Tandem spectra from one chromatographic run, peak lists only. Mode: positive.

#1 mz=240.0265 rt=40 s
VS [60-100%]: [127.0860]
S [25-60%]: [198.0926; 121.0226; 85.0532; 85.0417]
M [5-25%]: [205.1585; 164.0779; 156.1117; 86.0984]
W [0-5%]: [149.0233; 105.0706]

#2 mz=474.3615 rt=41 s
VS [60-100%]: [240.1880]
S [25-60%]: [474.3643]
M [5-25%]: [235.1804; 59.0621]
W [0-5%]: [258.1997; 241.1863; 238.1904; 236.1861; 215.1541; 119.0868; 86.0990; 59.0681]

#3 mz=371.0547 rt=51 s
VS [60-100%]: [371.0554; 195.0363]
S [25-60%]: [116.9688]
M [5-25%]: [353.0408; 329.0082; 315.1357; 310.9977; 268.9496; 184.8567; 175.0145; 134.9783; 129.0559; 59.0716; 59.0635]
W [0-5%]: [355.0670; 354.2731; 353.2761; 353.2496; 353.1465; 335.2833; 329.9681; 329.1487; 312.1603; 311.1667; 295.0037; 259.0714; 252.9552; 232.9832; 231.0815; 161.1320; 159.0167; 152.9882; 118.9832; 101.0607; 81.0717; 57.0779]

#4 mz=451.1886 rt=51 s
VS [60-100%]: [433.8909]
S [25-60%]: [451.1940; 257.1629; 217.0179]
M [5-25%]: [434.8854; 434.2141; 390.9763; 323.9205; 322.9179; 321.9255; 320.9236; 210.9510; 208.9536; 195.0350; 98.9855]
W [0-5%]: [433.3300; 432.9006; 432.8751; 422.2583; 351.1279; 337.1133; 319.9242; 268.2631; 235.1799; 212.9495; 211.9549; 209.9576; 59.0714; 59.0633]

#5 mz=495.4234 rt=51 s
VS [60-100%]: [495.4278]
S [25-60%]: [454.8659; 437.3757]
M [5-25%]: [435.1786; 59.0634]
W [0-5%]: [493.8505; 477.2941; 477.1955; 459.3556; 454.1942; 437.8586; 437.3982; 437.1947; 402.3368; 394.1538; 385.3187; 384.3325; 319.2017; 300.2861; 272.2693; 261.1152; 261.1018; 217.0235; 195.0372]

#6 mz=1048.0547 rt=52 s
VS [60-100%]: [616.1788]
S [25-60%]: [1048.0592]
M [5-25%]: [618.1841]
W [0-5%]: [617.1841; 615.1930; 614.1848]

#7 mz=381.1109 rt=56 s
VS [60-100%]: [381.1104]
M [5-25%]: [324.9136; 321.1335; 280.1593; 239.1325]
W [0-5%]: [363.3053; 340.2068; 321.1975; 299.1530; 279.9366; 261.1148; 260.9553; 257.1397; 240.1287; 216.9423; 212.9454; 210.9503; 195.1085; 195.0327; 187.1628; 183.1187; 119.0870; 98.9842; 59.0647]

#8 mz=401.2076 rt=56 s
VS [60-100%]: [401.2032; 59.0639]
M [5-25%]: [240.1385]
W [0-5%]: [272.2534; 59.0888; 58.8877]

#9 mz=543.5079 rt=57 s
VS [60-100%]: [526.8886]
S [25-60%]: [543.5111; 272.2589]
M [5-25%]: [322.9181; 320.9198; 210.9511; 184.0736; 98.9857]
W [0-5%]: [525.3190; 416.9247; 414.9235; 324.9129; 212.9458; 208.9508; 204.9778; 185.0775; 93.0115]

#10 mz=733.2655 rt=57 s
VS [60-100%]: [615.1922]
S [25-60%]: [716.8268]
M [5-25%]: [716.5317; 673.2399; 616.1835]
W [0-5%]: [731.2374; 692.2063; 673.1309; 655.1509; 614.1765; 396.9045; 394.9099; 282.9480; 172.9766]

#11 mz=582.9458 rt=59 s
VS [60-100%]: [371.0548; 195.0357]
S [25-60%]: [582.9398; 389.0670; 59.0634]
M [5-25%]: [565.0823; 445.2951; 329.0078; 116.9685]
W [0-5%]: [565.4361; 565.3262; 541.1533; 530.3279; 523.2687; 523.1615; 523.1277; 522.9310; 522.8955; 478.9210; 369.2327; 272.2589; 159.0137; 134.9787]

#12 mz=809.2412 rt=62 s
VS [60-100%]: [615.1901]
M [5-25%]: [571.1778]
W [0-5%]: [617.1843; 616.1708; 614.1797]

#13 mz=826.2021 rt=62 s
VS [60-100%]: [826.2015; 632.1727]
M [5-25%]: [616.1776]
W [0-5%]: [614.1606; 560.1502]

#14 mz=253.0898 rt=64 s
VS [60-100%]: [195.0360; 116.9686]
S [25-60%]: [59.0641]
M [5-25%]: [253.0885; 134.9787]
W [0-5%]: [152.9886; 114.9530; 88.9378]

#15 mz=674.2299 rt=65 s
VS [60-100%]: [616.1773]
S [25-60%]: [674.2278; 614.1818]
W [0-5%]: [633.1739; 557.1625; 555.1712]

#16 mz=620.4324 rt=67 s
VS [60-100%]: [620.4376]
S [25-60%]: [603.4065]
M [5-25%]: [277.2205]
W [0-5%]: [585.3393; 585.3188; 560.1345; 558.2815; 523.4311; 491.2949; 415.2350; 321.2482; 309.1851; 233.1893; 227.1298; 177.1087; 165.0914; 147.0790; 133.0872]

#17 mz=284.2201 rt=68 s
VS [60-100%]: [284.2223]
M [5-25%]: [267.1984; 267.1744; 211.1061; 116.0354; 114.9620; 98.9880]
W [0-5%]: [249.1858; 243.0921; 242.2460; 242.1491; 239.1493; 228.0925; 225.1268; 195.0346; 183.1387; 183.1091; 183.0709; 177.1259; 161.0966; 160.1240; 155.0789; 155.0453; 144.1018; 141.1025; 141.0668; 140.0772; 137.0592; 127.0860; 114.9396; 113.0345; 96.9563; 84.0821; 80.9755; 59.0737; 57.0733]

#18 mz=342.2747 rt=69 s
VS [60-100%]: [301.1412; 293.2130; 59.0634]
M [5-25%]: [325.3126; 325.2756; 325.2368; 325.1905; 324.2932; 307.2633; 307.2220; 289.1803; 267.2307; 258.9896; 240.9889; 198.9584; 98.9776]
W [0-5%]: [325.1664; 271.2396; 257.0053; 241.1878; 239.2366; 233.1502; 177.1287; 149.1299; 139.1114; 135.1191; 85.0286; 71.0887]

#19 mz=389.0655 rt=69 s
VS [60-100%]: [195.0361]
S [25-60%]: [116.9685]
M [5-25%]: [389.0660; 371.0547]
W [0-5%]: [329.0066; 152.9891; 134.9778]

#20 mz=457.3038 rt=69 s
VS [60-100%]: [457.3057]
S [25-60%]: [59.0633]
M [5-25%]: [440.3104; 399.2532]
W [0-5%]: [404.3307; 397.2930; 397.1468; 396.9908; 337.2090; 336.2325; 293.0082; 199.0744; 195.0329; 116.9665; 81.0714; 59.0835]

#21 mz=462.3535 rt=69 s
VS [60-100%]: [462.3557; 453.8410]
S [25-60%]: [445.3299; 233.1738; 175.1325; 59.0521]
M [5-25%]: [454.3442; 445.8351; 427.3556; 425.3080; 407.3004; 349.2621; 341.0160; 320.2360; 291.2167; 270.7148; 262.1964; 204.1543; 195.0364; 166.1270; 157.1228; 117.0925; 108.0868; 99.0824; 87.0461; 57.0378]
W [0-5%]: [426.2569; 388.2422; 367.2698; 347.2398; 309.2259; 215.1622; 137.1068; 115.0765; 108.1017; 79.0669]

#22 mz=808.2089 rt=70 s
VS [60-100%]: [808.2094; 614.1810]
M [5-25%]: [616.1777; 557.1649]

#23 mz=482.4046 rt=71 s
VS [60-100%]: [482.4048; 465.3839; 184.0725]
S [25-60%]: [124.9999]
M [5-25%]: [464.3375; 464.3120; 341.2892; 283.1798; 230.2421; 227.2020; 184.0985; 177.1120; 133.0894; 89.0583]
W [0-5%]: [339.2791; 195.0364; 104.1112; 59.0662]

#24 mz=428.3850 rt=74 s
VS [60-100%]: [428.3825]
S [25-60%]: [59.0628]
M [5-25%]: [375.3225; 370.3322; 345.1957; 327.0780; 267.1613; 235.1798; 195.0423]
W [0-5%]: [59.0865]

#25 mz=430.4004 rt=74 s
VS [60-100%]: [430.3994]
S [25-60%]: [415.2379; 236.1836; 235.1821; 59.0633]
M [5-25%]: [413.3257; 412.2681; 395.3214; 195.0364; 116.9691; 87.0998]
W [0-5%]: [412.3246; 412.3059; 389.2224; 377.3092; 370.1250; 347.2167; 311.2839; 237.0790; 153.0564; 133.1055; 98.9853; 86.0978; 59.0846]

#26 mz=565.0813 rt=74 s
VS [60-100%]: [371.0540]
M [5-25%]: [565.0800; 329.0063; 310.9956; 195.0355]
W [0-5%]: [547.0750; 369.8803; 353.0443; 268.9474; 184.0713; 116.9693]

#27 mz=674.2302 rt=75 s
VS [60-100%]: [616.1768]
S [25-60%]: [614.1816]
M [5-25%]: [674.2284]
W [0-5%]: [557.1650]

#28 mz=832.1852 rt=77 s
VS [60-100%]: [832.1880]
M [5-25%]: [638.1596; 630.1888; 594.1710]
W [0-5%]: [829.5767; 796.0874; 788.1431; 772.1512; 772.0852; 772.0729; 656.1665; 616.1799; 614.1824; 571.1848; 557.1670; 521.1389; 355.0744]

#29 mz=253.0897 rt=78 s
VS [60-100%]: [195.0359; 116.9682]
S [25-60%]: [59.0642]
M [5-25%]: [253.0897; 134.9789]
W [0-5%]: [152.9896; 114.9522; 88.9380]

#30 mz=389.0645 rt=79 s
VS [60-100%]: [195.0358]
S [25-60%]: [116.9683]
M [5-25%]: [389.0643; 371.0546]
W [0-5%]: [152.9889; 134.9782]

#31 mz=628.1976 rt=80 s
VS [60-100%]: [628.1961]
M [5-25%]: [616.1769; 568.2327; 557.1630; 555.1631]
W [0-5%]: [626.1957; 618.1947; 617.1776; 611.4659; 587.1727; 569.2869; 569.1859; 568.3415; 556.1630; 543.1395; 525.1900; 498.1497; 496.1502; 479.1864; 343.1963]

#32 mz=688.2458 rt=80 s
VS [60-100%]: [630.1919]
M [5-25%]: [688.2444; 628.1977]
W [0-5%]: [571.1801; 557.1651]

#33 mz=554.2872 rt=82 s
VS [60-100%]: [554.2854; 413.2678]
M [5-25%]: [537.3394; 511.2390; 371.1071; 184.0778]
W [0-5%]: [511.2164; 508.3324; 496.3423; 429.3134; 368.2769; 365.2984; 227.1984; 163.0145; 133.1030; 131.0845]

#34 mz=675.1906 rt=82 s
VS [60-100%]: [617.1791]
S [25-60%]: [616.1757; 615.1826]
M [5-25%]: [675.1915]
W [0-5%]: [630.1966; 614.1791; 571.1765; 558.1653; 557.1613; 498.1498]

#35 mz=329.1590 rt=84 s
VS [60-100%]: [187.1117]
S [25-60%]: [269.1905]
M [5-25%]: [311.2561; 311.2245; 293.0034; 267.1620; 232.9819; 227.1650; 226.1435; 217.0307; 213.1262; 199.1093; 185.0786; 171.0801; 157.0139; 139.0007; 131.0851; 129.0224; 115.0488; 98.9843; 59.0759; 59.0626]
W [0-5%]: [312.2511; 312.1913; 273.0959; 259.1519; 253.0003; 251.1743; 227.1400; 213.1355; 209.1291; 193.1013; 151.1121; 129.0629; 111.0062; 58.0838]

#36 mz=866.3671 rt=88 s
VS [60-100%]: [866.3680; 638.1595]
M [5-25%]: [656.1686; 630.1923; 594.1684; 521.1393]
W [0-5%]: [672.2198]

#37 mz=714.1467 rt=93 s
VS [60-100%]: [714.1453; 654.1266]
M [5-25%]: [672.1354; 610.1442]

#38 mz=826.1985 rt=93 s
VS [60-100%]: [826.2016; 632.1721]
M [5-25%]: [616.1760]
W [0-5%]: [808.1906; 648.1741; 631.1987; 614.1614]

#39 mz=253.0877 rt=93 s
VS [60-100%]: [195.0365; 116.9687]
S [25-60%]: [59.0642]
M [5-25%]: [253.0905; 134.9789]
W [0-5%]: [152.9894; 114.9525; 88.9386]

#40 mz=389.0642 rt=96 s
VS [60-100%]: [195.0361]
S [25-60%]: [116.9686]
M [5-25%]: [389.0654; 371.0544]
W [0-5%]: [152.9885; 134.9794]

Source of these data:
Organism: Homo sapiens
Run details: method: QTOF positive mode; material: white subcutaneous adipose tissue
Dataset: Metabolomics Workbench ST000662 - GNPS - Lipidomics of hormone-sensitive lipase variants
